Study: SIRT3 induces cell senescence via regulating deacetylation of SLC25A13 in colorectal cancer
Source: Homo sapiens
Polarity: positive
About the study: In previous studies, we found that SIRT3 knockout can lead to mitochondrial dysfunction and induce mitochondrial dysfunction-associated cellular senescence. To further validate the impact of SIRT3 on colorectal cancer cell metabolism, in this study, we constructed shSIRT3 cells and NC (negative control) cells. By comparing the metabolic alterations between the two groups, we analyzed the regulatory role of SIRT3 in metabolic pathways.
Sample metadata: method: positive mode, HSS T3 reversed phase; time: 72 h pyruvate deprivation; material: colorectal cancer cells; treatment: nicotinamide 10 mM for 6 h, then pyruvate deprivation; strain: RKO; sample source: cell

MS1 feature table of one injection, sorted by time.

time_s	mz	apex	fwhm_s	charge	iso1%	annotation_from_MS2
481	224.0768	4.3e7	3	1	9	C8H10N5O3+
481	298.1131	2.3e7	4	1	10
481	244.1644	1.3e7	3	1	13	C11H22N3O3+
481	356.1182	7.1e6	8	1	16	C13H18N5O7+
481	132.1015	6.0e6	5	-	-	C6H14NO2+
481	287.1335	5.9e6	4	1	15	C11H19N4O5+
482	250.0922	2.2e7	4	1	10
482	122.0961	7.9e6	4	-	-
483	247.1276	2.1e7	4	1	13
483	332.5878	1.9e7	3	2	26
483	380.1466	1.7e7	4	1	15
483	243.1817	9.2e6	4	2	31
483	113.0344	7.2e6	64	-	-
483	283.5996	6.0e6	3	-	-
483	186.0752	6.0e6	4	-	-
483	664.1682	1.8e7	4	1	24
483	84.0446	5.5e6	14	-	-
484	166.0855	1.5e9	4	1	10	C9H12NO2+
484	120.0805	9.6e8	4	1	9	C8H10N+
484	103.0542	8.3e7	4	1	10
484	312.1285	1.7e7	3	-	-
484	107.0490	1.2e7	4	-	-
484	149.0591	1.1e7	4	1	11
484	91.0543	1.0e7	4	-	-
484	127.0498	6.2e6	5	-	-	C5H7N2O2+
486	302.1946	1.8e7	4	1	16
487	293.1894	1.2e7	4	2	35
487	298.1270	9.6e6	3	1	16
487	195.1219	7.6e6	5	-	-
487	290.1877	6.3e6	5	3	45
487	80.0498	5.9e6	132	-	-
488	618.0704	7.4e6	3	-	-
488	706.2222	7.1e6	4	-	-
488	617.8195	5.6e6	3	2	49
488	617.9448	5.6e6	3	-	-
489	220.1169	4.5e8	4	1	10	pantothenic acid, C9H17NO5 [M+H]+
489	84.0811	4.0e7	7	-	-
489	242.0987	3.0e7	4	1	10	C9H17NNaO5+
489	232.1532	2.2e7	4	1	10	C11H22NO4+
489	202.1065	1.4e7	4	1	9	C9H16NO4+
